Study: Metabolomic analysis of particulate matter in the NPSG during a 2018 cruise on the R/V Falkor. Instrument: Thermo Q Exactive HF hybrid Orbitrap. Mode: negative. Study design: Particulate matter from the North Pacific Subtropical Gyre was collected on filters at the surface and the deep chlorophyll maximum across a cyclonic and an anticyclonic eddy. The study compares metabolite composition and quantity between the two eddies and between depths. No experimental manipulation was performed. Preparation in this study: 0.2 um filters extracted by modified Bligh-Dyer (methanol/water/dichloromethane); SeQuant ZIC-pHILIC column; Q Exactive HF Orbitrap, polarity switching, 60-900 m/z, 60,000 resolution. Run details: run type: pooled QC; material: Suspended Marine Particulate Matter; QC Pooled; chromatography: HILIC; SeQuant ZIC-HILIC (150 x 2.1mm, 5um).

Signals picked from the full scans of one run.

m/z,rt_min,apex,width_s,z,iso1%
717.447,21.08,2.8e5,5,-,-
492.836,21.08,2.2e5,11,-,-
218.950,21.08,1.6e5,16,-,-
124.001,21.10,6.9e5,58,-,-
160.949,21.10,5.7e5,56,-,-
602.804,21.10,4.5e5,26,-,-
794.732,21.10,4.2e5,6,-,-
227.446,21.10,4.0e5,51,-,-
250.940,21.10,3.6e5,29,-,-
157.123,21.10,2.5e5,35,-,-
129.055,21.10,2.1e5,5,-,-
186.972,21.10,2.0e5,10,-,-
246.942,21.11,4.1e5,42,-,-
768.084,21.11,2.5e5,7,-,-
297.923,21.11,2.4e5,6,-,-
181.958,21.11,2.3e5,10,-,-
351.874,21.11,1.9e5,5,-,-
750.762,21.11,1.7e5,4,-,-
646.792,21.13,4.9e5,12,-,-
747.749,21.13,3.7e5,15,-,-
651.783,21.13,3.3e5,30,-,-
363.895,21.13,2.4e5,21,-,-
757.748,21.13,2.2e5,6,-,-
622.296,21.14,3.2e5,57,-,-
719.430,21.14,3.2e5,16,-,-
697.108,21.14,3.0e5,4,-,-
81.014,21.14,2.5e5,19,-,-
60.979,21.14,1.8e5,8,-,-
242.945,21.14,1.8e5,12,-,-
190.943,21.16,5.6e5,87,-,-
486.855,21.16,2.9e5,27,-,-
61.027,21.16,2.7e5,39,-,-
272.901,21.16,2.4e5,8,-,-
514.820,21.16,2.1e5,27,-,-
207.953,21.16,1.9e5,9,-,-
392.856,21.16,1.8e5,10,-,-
214.071,21.16,1.8e5,26,-,-
102.989,21.20,4.0e5,32,-,-
315.902,21.20,2.8e5,23,-,-
402.374,21.20,2.4e5,14,-,-
